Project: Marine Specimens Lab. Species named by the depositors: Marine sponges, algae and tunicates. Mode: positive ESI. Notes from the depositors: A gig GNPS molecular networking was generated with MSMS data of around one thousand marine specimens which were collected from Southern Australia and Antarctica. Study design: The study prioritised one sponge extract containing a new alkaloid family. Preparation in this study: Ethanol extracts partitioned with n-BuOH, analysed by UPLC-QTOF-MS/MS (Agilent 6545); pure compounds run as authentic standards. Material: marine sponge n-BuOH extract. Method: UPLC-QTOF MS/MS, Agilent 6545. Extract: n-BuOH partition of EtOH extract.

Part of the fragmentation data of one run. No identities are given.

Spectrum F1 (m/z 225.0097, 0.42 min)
55.0589 / 3; 68.9820 / 16; 79.0207 / 21;
81.0175 / 4; 85.9628 / 2; 87.9834 / 53;
88.9828 / 9; 89.9798 / 9; 100.9913 / 13;
101.9987 / 8; 103.0065 / 100; 104.0071 / 15;
105.0029 / 21; 119.0022 / 6; 119.9984 / 2;
120.9991 / 2

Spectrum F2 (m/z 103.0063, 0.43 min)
51.0430 / 52; 58.0901 / 31; 62.0461 / 25;
63.0167 / 100; 64.0253 / 52; 77.0689 / 30;
84.9965 / 34

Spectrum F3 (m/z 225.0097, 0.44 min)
61.0547 / 6; 69.0269 / 22; 71.0259 / 6;
79.0668 / 25; 81.0658 / 11; 82.0052 / 4;
88.0322 / 52; 89.0187 / 5; 89.0323 / 7;
90.0283 / 12; 101.0400 / 13; 102.0479 / 5;
103.0573 / 100; 104.0253 / 3; 104.0584 / 27;
105.0537 / 21; 106.0562 / 5; 119.0536 / 3;
120.0542 / 3; 148.0515 / 2; 149.0714 / 7

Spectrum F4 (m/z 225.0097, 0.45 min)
61.0125 / 12; 64.9966 / 3; 68.9830 / 15;
69.9819 / 5; 70.9821 / 8; 79.0207 / 27;
82.0132 / 4; 85.9645 / 3; 87.9832 / 55;
88.9860 / 8; 89.9830 / 8; 100.9919 / 22;
101.9959 / 13; 103.0071 / 100; 104.0072 / 30;
104.9842 / 6; 105.0052 / 29; 105.0285 / 11;
107.0144 / 3; 119.0035 / 6; 149.0204 / 5;
150.0244 / 5

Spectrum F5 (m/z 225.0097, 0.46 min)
61.0104 / 3; 65.9824 / 2; 68.9813 / 7;
78.0175 / 5; 79.0214 / 21; 82.0116 / 5;
86.9758 / 4; 87.9839 / 50; 88.9603 / 2;
88.9849 / 7; 89.9785 / 13; 100.9904 / 22;
101.9980 / 3; 103.0075 / 100; 104.0084 / 14;
105.0060 / 21; 106.0110 / 3; 106.9580 / 2;
108.0244 / 2; 119.0015 / 5; 121.9945 / 2;
149.0218 / 7

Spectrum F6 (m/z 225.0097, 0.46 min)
69.0288 / 7; 70.0266 / 5; 71.0273 / 2;
79.0677 / 21; 80.0486 / 2; 81.0664 / 3;
86.0143 / 4; 87.0176 / 2; 88.0317 / 33;
90.0289 / 16; 101.0410 / 11; 102.0488 / 5;
103.0565 / 100; 104.0573 / 21; 105.0545 / 31;
106.0627 / 2; 119.0514 / 2; 121.1095 / 2;
149.0773 / 5; 178.2106 / 3

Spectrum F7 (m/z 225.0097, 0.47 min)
61.0554 / 3; 64.0522 / 3; 69.0267 / 17;
69.0891 / 3; 71.0270 / 7; 79.0673 / 18;
81.0620 / 3; 84.1046 / 4; 88.0314 / 32;
89.0313 / 6; 90.0279 / 9; 101.0414 / 10;
102.0474 / 14; 103.0565 / 100; 104.0574 / 10;
105.0551 / 21; 106.0541 / 3; 107.0647 / 2;
119.0513 / 3; 149.0741 / 2; 150.9460 / 4;
203.0672 / 4

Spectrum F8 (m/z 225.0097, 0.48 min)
61.0099 / 6; 68.9861 / 4; 69.9842 / 4;
79.0209 / 24; 80.0258 / 3; 86.9677 / 2;
87.9823 / 47; 88.9853 / 11; 89.9792 / 14;
100.9902 / 10; 101.9966 / 11; 102.9847 / 3;
103.0070 / 100; 104.0086 / 27; 105.0037 / 34;
105.9711 / 4; 106.0005 / 2; 106.9987 / 2;
119.0004 / 8; 147.0474 / 2

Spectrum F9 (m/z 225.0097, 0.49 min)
55.0538 / 6; 59.0485 / 3; 61.0101 / 4;
68.9821 / 15; 69.9795 / 5; 70.9803 / 5;
79.0220 / 14; 82.9652 / 3; 84.0624 / 3;
87.9824 / 45; 88.9833 / 10; 89.9795 / 7;
100.9894 / 10; 101.9957 / 10; 102.9859 / 5;
103.0063 / 100; 103.9770 / 3; 104.0076 / 17;
105.0033 / 23; 119.0008 / 4; 122.9436 / 2;
149.0163 / 3

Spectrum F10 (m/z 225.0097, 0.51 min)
61.0101 / 4; 68.9827 / 25; 79.0208 / 19;
81.0156 / 3; 82.0126 / 4; 84.0543 / 4;
84.0798 / 3; 87.9833 / 45; 88.9844 / 9;
89.9780 / 12; 100.9899 / 14; 101.9973 / 3;
103.0068 / 100; 104.0086 / 17; 105.0060 / 23;
120.9955 / 2; 132.9745 / 3; 133.9678 / 3

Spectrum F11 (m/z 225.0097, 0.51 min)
61.0562 / 4; 69.0280 / 13; 70.0318 / 6;
72.0356 / 5; 79.0686 / 22; 86.0129 / 5;
88.0317 / 42; 89.0327 / 11; 90.0306 / 11;
101.0415 / 12; 102.0420 / 5; 103.0587 / 100;
104.0601 / 31; 105.0294 / 4; 105.0549 / 29;
120.0547 / 9; 151.0024 / 3; 169.1036 / 3

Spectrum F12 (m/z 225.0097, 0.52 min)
62.0176 / 2; 68.9826 / 9; 79.0213 / 37;
81.0158 / 3; 85.9667 / 2; 87.9830 / 49;
88.9832 / 5; 89.9804 / 24; 96.0327 / 2;
100.9911 / 23; 101.9951 / 7; 103.0067 / 100;
104.0090 / 26; 105.0055 / 26; 108.0823 / 2;
110.0576 / 3; 119.0018 / 3; 120.0056 / 2;
147.0025 / 3; 156.1236 / 3

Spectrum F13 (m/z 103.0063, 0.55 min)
51.0640 / 22; 55.9771 / 11; 64.0424 / 100;
64.0702 / 2; 65.0089 / 19

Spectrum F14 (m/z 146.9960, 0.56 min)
62.0629 / 11; 64.0413 / 29; 69.0275 / 100;
70.0255 / 9; 71.0243 / 15; 73.0220 / 14;
77.0835 / 7; 79.0679 / 59; 86.0152 / 22;
87.0152 / 13; 87.0302 / 5; 88.0326 / 54;
90.0246 / 3; 93.1121 / 12; 97.0366 / 10;
103.0422 / 4; 105.0562 / 7

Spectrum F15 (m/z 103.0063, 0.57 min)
58.0639 / 77; 61.0108 / 12; 62.9892 / 100;
63.9966 / 60; 74.9235 / 64

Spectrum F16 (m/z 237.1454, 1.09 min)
67.0279 / 6; 68.0364 / 4; 70.0659 / 4;
84.0561 / 2; 94.0401 / 100; 96.0555 / 2;
109.0488 / 20; 109.0858 / 3; 110.0485 / 3;
121.0489 / 19; 136.0929 / 3; 163.0729 / 6;
164.0710 / 2

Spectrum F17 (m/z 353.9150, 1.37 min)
105.0584 / 10; 132.0446 / 37; 133.0530 / 23;
138.1098 / 7; 147.0699 / 45; 148.0774 / 40;
157.9548 / 7; 184.9588 / 6; 185.9655 / 26;
186.9606 / 6; 187.9659 / 42; 198.9810 / 8;
200.9734 / 6; 210.9595 / 14; 211.9725 / 56;
212.9685 / 8; 213.9691 / 100; 214.9687 / 26;
226.9941 / 27; 227.9954 / 8; 228.9927 / 59;
307.9090 / 8

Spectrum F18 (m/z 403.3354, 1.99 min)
55.0133 / 42; 57.0287 / 39; 67.0105 / 11;
69.0266 / 100; 71.0406 / 11; 79.0070 / 11;
81.0239 / 35; 83.0384 / 16; 95.0360 / 13;
105.0209 / 58; 107.0389 / 12; 111.0671 / 16;
131.0349 / 12; 133.0466 / 12; 155.0318 / 37;
156.0395 / 13; 157.0469 / 18; 185.0762 / 11;
211.0916 / 12; 235.0924 / 11; 250.1192 / 15;
251.1210 / 25

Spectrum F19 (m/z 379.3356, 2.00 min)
55.0143 / 36; 57.0283 / 17; 69.0261 / 100;
71.0426 / 10; 81.0239 / 33; 83.0399 / 24;
91.0060 / 9; 93.0212 / 16; 95.0385 / 8;
97.0521 / 7; 105.0218 / 23; 107.0378 / 11;
119.0335 / 11; 121.0502 / 7; 131.0319 / 12;
133.0529 / 7; 145.0484 / 18; 147.0673 / 7;
157.0462 / 7; 159.0618 / 9; 171.0649 / 7;
173.0784 / 8

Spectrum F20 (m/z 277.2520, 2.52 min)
52.9989 / 6; 54.9784 / 25; 55.0144 / 100;
56.0190 / 8; 57.0292 / 29; 67.0111 / 70;
68.9906 / 8; 69.0271 / 44; 70.0298 / 7;
79.0086 / 44; 81.0256 / 42; 82.0266 / 13;
83.0029 / 7; 91.0072 / 36; 93.0252 / 8;
95.0389 / 44; 97.0148 / 7; 105.0216 / 15;
107.0396 / 11; 109.0507 / 19; 119.0396 / 5;
120.0367 / 8

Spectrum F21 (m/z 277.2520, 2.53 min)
54.9764 / 41; 55.0148 / 93; 56.0167 / 32;
64.9966 / 14; 67.0109 / 100; 69.0268 / 59;
71.0396 / 10; 76.9923 / 12; 79.0092 / 46;
80.9904 / 7; 81.0254 / 67; 83.0045 / 15;
83.0390 / 19; 91.0062 / 8; 95.0368 / 25;
97.0164 / 9; 104.0577 / 8; 109.0486 / 7;
110.0154 / 9; 111.0292 / 8; 196.0421 / 7;
238.0327 / 8

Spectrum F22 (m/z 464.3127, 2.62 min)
54.9794 / 7; 55.0150 / 12; 57.0301 / 9;
67.0112 / 14; 69.0272 / 15; 71.0406 / 6;
72.9837 / 6; 81.0250 / 30; 83.0404 / 12;
85.0191 / 14; 92.9628 / 6; 93.0229 / 9;
94.9419 / 19; 95.0395 / 15; 97.0542 / 7;
107.9733 / 6; 109.0536 / 12; 121.0530 / 9;
122.9714 / 24; 139.9963 / 100; 140.9969 / 7;
184.0192 / 9

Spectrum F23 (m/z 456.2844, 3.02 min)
86.0998 / 6; 95.0872 / 7; 101.9697 / 19;
102.9550 / 16; 116.9711 / 5; 130.0032 / 48;
130.9855 / 17; 131.0063 / 8; 148.0117 / 49;
149.0146 / 7; 150.0230 / 8; 162.0275 / 100;
163.0306 / 6; 171.9989 / 12; 260.1380 / 5;
316.2541 / 6; 406.2471 / 13; 408.2547 / 4;
424.2502 / 15; 438.2689 / 16; 439.2887 / 7;
456.2778 / 5

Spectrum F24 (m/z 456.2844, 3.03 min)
86.0568 / 12; 101.9718 / 8; 102.9540 / 7;
116.9757 / 9; 130.0015 / 74; 130.9865 / 12;
134.9794 / 7; 148.0135 / 77; 149.0220 / 9;
162.0290 / 100; 173.1315 / 8; 182.0171 / 7;
255.1023 / 7; 273.1808 / 9; 298.2444 / 7;
316.2618 / 8; 334.2693 / 6; 406.2436 / 12;
422.2357 / 12; 424.2635 / 13; 425.2554 / 9;
438.2561 / 10

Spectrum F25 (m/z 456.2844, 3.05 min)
84.0562 / 7; 91.0537 / 8; 101.9711 / 46;
102.9558 / 24; 116.9706 / 23; 130.0039 / 66;
134.9815 / 7; 144.9977 / 10; 148.0109 / 57;
162.0285 / 100; 163.0261 / 11; 243.1289 / 8;
298.2480 / 12; 318.2623 / 5; 393.2292 / 6;
407.2456 / 9; 420.2585 / 7; 424.2562 / 15;
425.2589 / 7; 438.2509 / 11; 438.2748 / 6;
439.2682 / 10

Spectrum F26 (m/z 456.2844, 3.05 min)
55.0128 / 15; 101.9237 / 18; 102.9045 / 34;
120.9100 / 6; 120.9204 / 4; 129.9509 / 70;
130.9343 / 31; 147.9576 / 38; 161.9734 / 100;
162.9754 / 5; 208.9312 / 5; 298.1833 / 8;
360.1468 / 4; 406.1939 / 18; 407.1959 / 8;
407.7788 / 4; 420.2011 / 4; 421.2039 / 5;
424.2078 / 15; 438.2207 / 5; 439.2184 / 4;
441.2822 / 5

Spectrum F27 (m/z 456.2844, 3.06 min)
70.0743 / 15; 102.9558 / 45; 104.9636 / 6;
116.9715 / 10; 120.9664 / 15; 130.0023 / 100;
130.9874 / 21; 145.0067 / 11; 146.0056 / 17;
148.0146 / 31; 149.0525 / 8; 162.0283 / 82;
181.1618 / 7; 213.0309 / 9; 316.2916 / 13;
406.2444 / 19; 424.2717 / 12; 425.2593 / 11;
438.2665 / 12; 439.2599 / 6; 440.2567 / 10;
456.2813 / 15

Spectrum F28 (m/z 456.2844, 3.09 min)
69.0342 / 9; 101.9683 / 13; 102.9562 / 18;
130.0034 / 68; 130.9862 / 16; 134.9798 / 8;
148.0132 / 69; 150.0178 / 5; 162.0282 / 100;
163.0353 / 7; 298.2511 / 6; 377.2917 / 5;
395.2384 / 5; 400.2805 / 5; 406.2402 / 7;
407.2505 / 6; 424.2551 / 24; 425.2584 / 14;
428.1657 / 5; 438.2773 / 16; 440.2773 / 8;
456.2819 / 25

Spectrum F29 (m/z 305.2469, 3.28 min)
52.9989 / 8; 55.0146 / 44; 56.9923 / 9;
64.9975 / 9; 67.0115 / 50; 69.0272 / 100;
71.0070 / 8; 73.0218 / 13; 79.0102 / 18;
81.0251 / 44; 83.0394 / 20; 91.0073 / 25;
93.0237 / 58; 95.0393 / 39; 97.0210 / 9;
105.0233 / 24; 107.0376 / 41; 109.0528 / 26;
121.0525 / 40; 133.0479 / 12; 135.0642 / 8;
147.0625 / 9

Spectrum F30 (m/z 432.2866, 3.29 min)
54.9775 / 11; 55.0150 / 11; 57.0300 / 36;
67.0116 / 12; 69.0276 / 12; 71.0419 / 3;
79.0103 / 5; 81.0249 / 13; 83.0400 / 6;
85.0185 / 14; 93.0234 / 10; 94.9447 / 4;
95.0392 / 16; 97.0163 / 3; 97.0540 / 5;
105.0207 / 3; 107.9718 / 4; 109.0522 / 11;
119.0358 / 3; 122.9701 / 34; 123.0657 / 3;
139.9960 / 100
